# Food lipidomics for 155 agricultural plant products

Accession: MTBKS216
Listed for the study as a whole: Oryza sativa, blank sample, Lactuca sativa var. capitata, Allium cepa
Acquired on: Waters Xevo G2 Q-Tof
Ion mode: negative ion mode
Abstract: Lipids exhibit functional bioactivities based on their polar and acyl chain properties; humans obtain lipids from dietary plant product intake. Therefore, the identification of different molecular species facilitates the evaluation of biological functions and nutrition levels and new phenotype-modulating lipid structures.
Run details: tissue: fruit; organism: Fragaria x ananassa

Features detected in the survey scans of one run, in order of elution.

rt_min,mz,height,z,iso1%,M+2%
7.39,106.038,1.2e2,-,-,-
7.39,324.717,2.4e2,-,-,-
7.39,226.896,1.0e2,-,-,-
7.40,195.809,3.8e2,-,-,-
7.40,1401.989,1.1e2,-,-,-
7.40,221.842,2.6e2,-,-,-
7.41,162.842,1.8e2,-,-,-
7.41,125.033,1.2e2,-,-,-
7.42,144.877,2.1e2,-,-,-
7.42,160.841,1.8e2,-,-,-
7.42,698.482,1.4e2,-,-,-
7.42,187.058,1.3e2,-,-,-
7.42,121.041,1.2e2,-,-,-
7.42,134.032,1.0e2,-,-,-
7.42,161.054,8.8e1,-,-,-
7.43,219.843,4.0e2,-,-,-
7.43,240.875,2.3e2,-,-,-
7.43,673.488,1.3e2,-,-,-
7.43,157.926,1.1e2,-,-,-
7.43,143.960,9.6e1,-,-,-
7.43,695.461,4.8e2,-,-,-
7.43,115.002,4.5e2,-,-,-
7.43,911.669,3.6e2,-,-,-
7.43,148.052,2.4e2,-,-,-
7.44,936.706,2.0e2,-,-,-
7.44,136.051,1.2e2,-,-,-
7.44,671.457,3.7e2,-,-,-
7.44,612.550,2.1e2,-,-,-
7.44,921.716,1.5e2,-,-,-
7.44,670.457,1.5e2,-,-,-
7.45,910.680,2.8e2,-,-,-
7.45,324.714,1.2e2,-,-,-
7.45,162.843,3.9e2,-,-,-
7.45,693.459,2.6e2,-,-,-
7.45,119.024,8.8e1,-,-,-
7.45,221.845,3.2e2,-,-,-
7.45,322.719,2.2e2,-,-,-
7.45,699.503,1.4e2,-,-,-
7.45,826.537,1.4e2,-,-,-
7.46,112.985,1.8e2,-,-,-
7.46,145.052,1.5e2,-,-,-
7.46,174.955,1.4e2,-,-,-
7.46,177.909,1.1e2,-,-,-
7.46,137.033,1.0e2,-,-,-
7.46,117.020,1.2e2,-,-,-
7.47,219.845,4.9e2,1,14,-
7.47,255.818,3.3e2,-,-,-
7.47,109.041,4.8e2,-,-,-
7.47,106.039,1.8e2,-,-,-
7.47,150.064,1.3e2,-,-,-
7.47,195.807,2.9e2,-,-,-
7.48,696.478,2.2e2,-,-,-
7.48,112.997,1.5e2,-,-,-
7.48,144.061,1.4e2,-,-,-
7.48,130.042,9.5e1,-,-,-
7.48,162.838,3.6e2,-,-,-
7.48,123.057,2.4e2,-,-,-
7.49,187.940,4.0e2,-,-,-
7.49,669.445,2.9e2,-,-,-
7.49,936.701,1.1e2,-,-,-
7.50,187.943,2.3e2,-,-,-
7.50,202.944,1.3e2,-,-,-
7.51,300.203,1.4e2,-,-,-
7.51,136.051,2.6e2,-,-,-
7.51,137.038,1.8e2,-,-,-
7.52,219.847,4.3e2,-,-,-
7.52,160.836,1.2e2,-,-,-
7.53,127.051,3.1e2,-,-,-
7.53,320.714,2.6e2,-,-,-
7.53,101.931,1.4e2,-,-,-
7.53,673.472,1.2e2,-,-,-
7.53,148.049,1.1e2,-,-,-
7.53,156.058,2.0e2,-,-,-
7.54,144.879,3.6e2,-,-,-
7.55,115.002,4.9e2,-,-,-
7.55,226.898,1.7e2,-,-,-
7.55,107.027,2.1e2,-,-,-
7.55,146.963,1.9e2,-,-,-
7.55,696.474,1.6e2,-,-,-
7.55,106.044,1.4e2,-,-,-
7.56,671.467,4.6e2,-,-,-
7.56,243.903,1.6e2,-,-,-
7.57,221.839,3.4e2,-,-,-
7.57,734.468,1.1e2,-,-,-
7.58,324.718,3.8e2,-,-,-
7.58,146.966,3.7e2,-,-,-
7.58,107.025,2.6e2,-,-,-
7.58,116.930,1.6e2,-,-,-
7.58,144.925,1.2e2,-,-,-
7.58,322.714,2.8e2,-,-,-
7.58,142.882,1.5e2,-,-,-
7.58,136.052,1.0e2,-,-,-
7.59,299.203,4.8e2,-,-,-
7.59,106.040,3.1e2,-,-,-
7.59,221.842,2.5e2,-,-,-
7.59,102.931,1.6e2,-,-,-
7.59,181.937,1.1e2,-,-,-
7.59,255.824,1.1e2,-,-,-
7.60,159.975,2.5e2,-,-,-
7.60,144.884,2.3e2,-,-,-
